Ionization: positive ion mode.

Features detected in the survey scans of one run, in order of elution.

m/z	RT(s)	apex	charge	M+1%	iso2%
660.474	984	5.5e1	-	-	-
428.413	984	4.4e1	-	-	-
557.455	984	1.0e2	-	-	-
422.368	984	8.4e1	-	-	-
872.570	984	6.5e1	-	-	-
336.298	984	4.7e1	-	-	-
396.331	985	1.4e2	-	-	-
450.397	985	1.3e2	-	-	-
790.587	985	9.3e1	-	-	-
661.623	985	8.8e1	-	-	-
380.315	985	8.4e1	-	-	-
846.630	985	6.9e1	-	-	-
708.649	985	6.4e1	-	-	-
577.401	985	5.0e1	-	-	-
355.291	985	4.9e1	-	-	-
633.592	985	1.3e2	-	-	-
423.353	985	1.1e2	-	-	-
668.580	985	9.6e1	-	-	-
468.370	985	9.2e1	-	-	-
427.393	985	5.4e1	-	-	-
720.712	985	4.8e1	-	-	-
349.291	985	4.5e1	-	-	-
626.654	985	4.0e1	-	-	-
544.476	986	1.4e2	-	-	-
391.293	986	1.2e2	-	-	-
627.536	986	1.2e2	-	-	-
436.384	986	1.1e2	-	-	-
461.378	986	1.0e2	-	-	-
641.550	986	9.2e1	-	-	-
692.671	986	9.1e1	-	-	-
730.455	986	8.7e1	-	-	-
460.375	986	7.9e1	-	-	-
394.338	986	7.1e1	-	-	-
703.534	986	7.1e1	-	-	-
724.628	986	5.8e1	-	-	-
514.526	986	5.4e1	-	-	-
533.365	986	5.0e1	-	-	-
485.489	986	4.5e1	-	-	-
723.602	986	3.7e1	-	-	-
509.478	986	1.4e2	-	-	-
802.609	986	8.8e1	1	62	-
515.416	986	8.4e1	-	-	-
726.644	986	7.5e1	-	-	-
596.484	986	7.5e1	-	-	-
689.652	986	6.3e1	-	-	-
378.306	986	5.1e1	-	-	-
352.299	986	5.0e1	-	-	-
403.295	986	4.9e1	-	-	-
680.695	986	4.8e1	-	-	-
379.301	987	1.4e2	-	-	-
629.540	987	1.1e2	-	-	-
613.514	987	1.1e2	-	-	-
794.557	987	1.0e2	1	55	-
871.559	987	1.0e2	-	-	-
643.560	987	9.3e1	-	-	-
667.543	987	6.5e1	-	-	-
338.338	987	5.4e1	-	-	-
368.314	987	5.4e1	-	-	-
500.515	987	5.2e1	-	-	-
409.355	987	5.2e1	-	-	-
363.285	987	5.0e1	-	-	-
470.363	987	4.8e1	-	-	-
921.677	987	4.6e1	-	-	-
413.376	987	3.3e1	-	-	-
664.656	987	1.4e2	-	-	-
445.321	987	1.4e2	-	-	-
674.639	987	1.2e2	-	-	-
513.407	987	9.7e1	-	-	-
750.531	987	8.5e1	-	-	-
411.352	987	7.9e1	-	-	-
584.589	987	7.5e1	-	-	-
433.347	987	6.3e1	-	-	-
809.527	987	6.2e1	-	-	-
610.499	987	6.1e1	-	-	-
631.475	987	5.8e1	-	-	-
759.578	987	5.7e1	-	-	-
723.481	987	4.8e1	-	-	-
442.338	987	4.1e1	-	-	-
621.591	988	1.5e2	-	-	-
678.662	988	1.1e2	-	-	-
488.401	988	9.6e1	-	-	-
655.555	988	9.3e1	-	-	-
682.607	988	9.1e1	-	-	-
367.305	988	8.1e1	-	-	-
489.334	988	7.6e1	-	-	-
541.425	988	7.6e1	-	-	-
399.313	988	6.2e1	-	-	-
434.365	988	6.1e1	-	-	-
686.531	988	5.2e1	-	-	-
683.626	988	5.0e1	-	-	-
490.423	988	1.3e2	-	-	-
503.419	988	1.2e2	-	-	-
519.451	988	1.2e2	-	-	-
688.649	988	1.0e2	-	-	-
366.314	988	1.0e2	-	-	-
872.558	988	7.2e1	-	-	-
742.669	988	4.9e1	-	-	-
458.353	988	4.7e1	-	-	-
516.444	989	1.2e2	-	-	-
758.581	989	9.5e1	-	-	-
483.458	989	7.8e1	-	-	-
397.330	989	7.3e1	-	-	-
699.599	989	7.1e1	-	-	-
432.354	989	4.6e1	-	-	-
284.294	989	4.5e1	-	-	-
601.528	989	1.2e2	-	-	-
660.490	989	7.0e1	-	-	-
103.959	989	6.1e1	-	-	-
665.655	989	5.9e1	-	-	-
926.254	989	5.2e1	-	-	-
927.228	989	4.7e1	-	-	-
663.628	990	9.2e1	-	-	-
689.525	990	5.7e1	-	-	-
368.306	990	5.6e1	-	-	-
925.247	990	5.2e1	-	-	-
725.621	990	5.1e1	-	-	-
500.502	990	4.7e1	-	-	-
382.334	990	4.5e1	-	-	-
313.234	990	4.4e1	-	-	-
587.512	990	1.2e2	-	-	-
684.589	990	1.2e2	-	-	-
559.475	990	1.1e2	-	-	-
721.462	990	6.0e1	-	-	-
349.288	990	4.8e1	-	-	-
395.340	990	3.9e1	-	-	-
584.496	991	1.6e2	-	-	-
617.570	991	1.1e2	-	-	-
436.381	991	1.1e2	-	-	-
475.394	991	9.7e1	-	-	-
704.674	991	8.6e1	-	-	-
425.373	991	7.7e1	-	-	-
542.554	991	7.5e1	-	-	-
637.524	991	5.5e1	-	-	-
452.404	991	1.5e2	-	-	-
501.404	991	1.1e2	-	-	-
380.319	991	9.1e1	-	-	-
790.583	991	8.2e1	-	-	-
457.348	991	6.6e1	-	-	-
528.538	991	6.3e1	-	-	-
611.623	991	6.0e1	-	-	-
217.106	991	5.9e1	-	-	-
716.681	991	5.1e1	-	-	-
336.291	991	4.2e1	-	-	-
603.539	992	1.5e2	-	-	-
661.478	992	1.5e2	-	-	-
525.509	992	1.4e2	-	-	-
545.458	992	1.3e2	-	-	-
505.436	992	1.2e2	-	-	-
519.456	992	1.2e2	-	-	-
735.440	992	1.2e2	-	-	-
273.168	992	8.0e1	-	-	-
392.307	992	6.0e1	-	-	-
924.242	992	5.4e1	-	-	-
472.372	992	5.2e1	-	-	-
772.591	992	3.8e1	-	-	-
598.513	992	1.3e2	-	-	-
449.374	992	1.2e2	-	-	-
609.603	992	1.2e2	-	-	-
658.619	992	1.0e2	-	-	-
483.450	992	9.0e1	-	-	-
740.638	992	6.8e1	-	-	-
666.564	992	5.6e1	-	-	-
676.637	993	1.2e2	-	-	-
617.447	993	1.1e2	-	-	-
555.557	993	9.0e1	-	-	-
680.678	993	8.5e1	-	-	-
637.634	993	8.0e1	-	-	-
467.350	993	5.7e1	-	-	-
412.378	993	5.3e1	-	-	-
627.189	993	4.9e1	-	-	-
627.528	993	1.2e2	-	-	-
469.441	993	8.1e1	-	-	-
652.545	993	8.0e1	-	-	-
381.316	993	7.3e1	-	-	-
793.558	993	7.1e1	-	-	-
615.162	993	5.4e1	-	-	-
738.638	993	5.4e1	-	-	-
758.576	993	4.9e1	-	-	-
732.712	993	4.0e1	-	-	-
468.446	994	1.1e2	-	-	-
643.543	994	1.1e2	-	-	-
625.189	994	1.1e2	-	-	-
555.443	994	8.2e1	-	-	-
367.301	994	7.8e1	-	-	-
654.194	994	4.5e1	-	-	-
668.189	994	1.4e2	-	-	-
455.391	994	1.3e2	-	-	-
669.185	994	1.1e2	-	-	-
692.673	994	8.7e1	-	-	-
626.187	994	8.6e1	-	-	-
499.387	994	7.7e1	-	-	-
727.600	994	7.3e1	-	-	-
600.452	994	7.2e1	-	-	-
354.289	994	6.6e1	-	-	-
654.201	994	5.6e1	1	63	-
802.597	994	3.9e1	-	-	-
633.589	995	1.3e2	-	-	-
415.299	995	8.5e1	-	-	-
456.443	995	6.7e1	-	-	-
446.348	995	6.6e1	-	-	-
714.669	995	5.3e1	-	-	-
345.244	995	5.2e1	-	-	-
737.607	995	4.7e1	-	-	-
791.587	995	4.3e1	-	-	-
625.516	995	9.5e1	-	-	-
696.623	995	8.4e1	-	-	-
513.509	995	7.4e1	-	-	-
471.359	995	6.5e1	-	-	-
615.175	995	5.9e1	-	-	-
680.690	995	5.3e1	-	-	-
514.528	995	5.3e1	-	-	-
353.286	995	4.7e1	-	-	-
667.675	995	4.4e1	-	-	-
573.430	996	1.6e2	-	-	-
527.424	996	1.1e2	-	-	-
583.581	996	1.0e2	-	-	-
366.309	996	8.4e1	-	-	-
790.581	996	5.2e1	-	-	-
338.336	996	4.3e1	-	-	-
626.539	996	1.3e2	-	-	-
489.407	996	1.1e2	-	-	-
631.582	996	1.0e2	-	-	-
582.477	996	9.2e1	-	-	-
515.421	996	9.1e1	-	-	-
616.446	996	7.5e1	-	-	-
745.562	996	6.7e1	-	-	-
395.331	996	4.5e1	-	-	-
541.538	997	8.8e1	-	-	-
474.385	997	7.5e1	-	-	-
533.368	997	6.8e1	-	-	-
660.476	997	5.8e1	-	-	-
402.291	997	5.2e1	-	-	-
382.327	997	4.9e1	-	-	-
488.407	998	9.2e1	-	-	-
668.580	998	9.2e1	-	-	-
678.658	998	8.8e1	-	-	-
729.583	998	5.7e1	-	-	-
396.333	998	1.5e2	-	-	-
530.449	998	1.5e2	-	-	-
627.521	998	1.0e2	-	-	-
688.654	998	9.7e1	-	-	-
419.350	998	8.9e1	-	-	-
718.688	998	5.8e1	-	-	-
724.623	998	5.7e1	-	-	-
427.389	998	5.3e1	-	-	-
389.288	998	4.4e1	-	-	-
459.351	999	1.1e2	-	-	-
575.523	999	1.4e2	-	-	-
481.433	999	1.4e2	-	-	-
623.605	999	1.0e2	-	-	-
415.293	999	9.3e1	-	-	-
713.605	999	6.1e1	-	-	-
215.129	999	3.7e1	-	-	-
451.388	1000	1.3e2	-	-	-
519.452	1000	1.2e2	-	-	-
585.486	1000	1.1e2	-	-	-
476.414	1000	1.1e2	-	-	-
672.630	1000	9.1e1	-	-	-
617.457	1000	8.4e1	-	-	-
439.394	1000	8.2e1	-	-	-
706.675	1000	7.6e1	-	-	-
434.365	1000	6.7e1	-	-	-
426.395	1000	6.4e1	-	-	-
609.501	1000	6.2e1	-	-	-
444.348	1000	5.7e1	-	-	-
417.309	1000	4.9e1	-	-	-
789.595	1000	4.8e1	-	-	-
791.566	1000	3.7e1	-	-	-
447.345	1000	1.5e2	-	-	-
464.412	1000	1.5e2	-	-	-
543.446	1000	1.4e2	-	-	-
493.438	1000	1.4e2	-	-	-
261.146	1000	1.2e2	-	-	-
476.408	1000	1.2e2	-	-	-
453.407	1000	9.8e1	-	-	-
649.626	1000	9.4e1	-	-	-
429.234	1000	9.1e1	-	-	-
661.624	1000	8.7e1	-	-	-
702.665	1000	7.2e1	-	-	-
798.586	1000	6.9e1	-	-	-
513.515	1000	6.9e1	-	-	-
291.255	1000	5.6e1	-	-	-
352.298	1000	4.9e1	-	-	-
382.340	1000	4.6e1	-	-	-
470.357	1000	4.2e1	-	-	-
688.645	1001	9.5e1	-	-	-
541.436	1001	8.4e1	-	-	-
716.676	1001	6.3e1	-	-	-
547.378	1001	5.5e1	-	-	-
921.697	1001	3.4e1	-	-	-
684.584	1001	1.2e2	-	-	-
672.620	1001	1.1e2	-	-	-
686.629	1001	9.2e1	-	-	-
783.574	1001	9.2e1	-	-	-
554.430	1001	7.8e1	-	-	-
405.317	1001	5.6e1	-	-	-
609.597	1002	1.4e2	-	-	-
613.508	1002	1.4e2	-	-	-
660.627	1002	1.3e2	-	-	-
487.374	1002	1.2e2	-	-	-
357.258	1002	1.2e2	-	-	-
477.400	1002	1.2e2	-	-	-
483.453	1002	1.1e2	-	-	-
372.320	1002	9.0e1	-	-	-
584.594	1002	6.7e1	-	-	-
389.282	1002	5.0e1	-	-	-
653.662	1002	4.5e1	-	-	-
428.405	1002	3.9e1	-	-	-
635.613	1002	1.1e2	-	-	-
645.597	1002	1.0e2	-	-	-
367.305	1002	8.1e1	-	-	-
673.618	1002	7.8e1	-	-	-
625.626	1002	5.9e1	-	-	-
336.287	1002	4.1e1	-	-	-
543.437	1003	1.3e2	-	-	-
675.636	1003	6.5e1	-	-	-
533.351	1003	5.4e1	-	-	-
442.425	1003	5.2e1	-	-	-
485.492	1003	3.8e1	-	-	-
717.686	1003	3.7e1	-	-	-
557.453	1003	1.3e2	-	-	-
617.570	1003	1.3e2	-	-	-
668.601	1003	9.6e1	-	-	-
745.570	1003	6.6e1	-	-	-
500.510	1003	6.4e1	-	-	-
691.673	1003	6.3e1	-	-	-
399.298	1003	5.5e1	-	-	-
458.361	1003	5.1e1	-	-	-
542.441	1004	1.4e2	-	-	-
498.389	1004	1.2e2	-	-	-
690.656	1004	1.0e2	-	-	-
273.170	1004	8.1e1	-	-	-
429.309	1004	6.2e1	-	-	-
637.522	1004	5.9e1	-	-	-
398.376	1004	3.9e1	-	-	-
511.491	1004	1.2e2	-	-	-
467.420	1004	1.1e2	-	-	-
692.683	1004	8.8e1	-	-	-
366.314	1004	8.8e1	-	-	-
611.510	1004	8.8e1	-	-	-
637.630	1004	8.2e1	-	-	-
724.636	1004	7.2e1	-	-	-
503.415	1005	1.5e2	-	-	-
531.446	1005	1.5e2	-	-	-
539.525	1005	1.4e2	-	-	-
599.508	1005	1.1e2	-	-	-
712.608	1005	1.1e2	-	-	-
686.642	1005	9.4e1	-	-	-
597.507	1005	8.4e1	-	-	-
556.568	1005	8.2e1	-	-	-
627.533	1005	1.1e2	-	-	-
610.520	1005	7.6e1	-	-	-
407.331	1005	6.5e1	-	-	-
611.622	1005	6.0e1	-	-	-
677.661	1005	5.4e1	-	-	-
432.348	1005	5.1e1	-	-	-
559.482	1006	1.3e2	-	-	-
465.406	1006	1.3e2	-	-	-
447.353	1006	1.2e2	-	-	-
441.363	1006	1.2e2	-	-	-
477.408	1006	1.1e2	-	-	-
527.420	1006	9.6e1	-	-	-
515.415	1006	9.3e1	-	-	-
380.318	1006	9.0e1	-	-	-
456.433	1006	6.3e1	-	-	-
217.108	1006	6.0e1	-	-	-
528.542	1006	5.4e1	-	-	-
609.588	1006	1.5e2	-	-	-
587.501	1006	1.3e2	-	-	-
654.593	1006	1.1e2	-	-	-
489.332	1006	9.0e1	-	-	-
727.604	1006	8.1e1	-	-	-
399.306	1006	6.1e1	-	-	-
368.314	1006	6.1e1	-	-	-
419.344	1006	5.9e1	-	-	-
471.363	1006	5.9e1	-	-	-
382.328	1006	4.9e1	-	-	-
445.319	1007	1.5e2	-	-	-
495.454	1007	1.4e2	-	-	-
638.645	1007	1.0e2	-	-	-
647.612	1007	9.9e1	-	-	-
411.363	1007	7.8e1	-	-	-
367.308	1007	6.6e1	-	-	-
725.603	1007	5.8e1	-	-	-
663.449	1007	5.7e1	-	-	-
673.506	1007	4.1e1	-	-	-
519.457	1007	1.4e2	-	-	-
392.292	1007	1.3e2	-	-	-
587.517	1007	1.2e2	-	-	-
459.346	1007	9.5e1	-	-	-
542.555	1007	6.2e1	-	-	-
816.625	1007	4.6e1	-	-	-
627.521	1008	1.1e2	-	-	-
462.395	1008	1.1e2	-	-	-
453.407	1008	1.0e2	-	-	-
448.378	1008	1.0e2	-	-	-
617.473	1008	9.8e1	-	-	-
644.474	1008	7.2e1	-	-	-
457.348	1008	7.1e1	-	-	-
733.535	1008	5.1e1	-	-	-
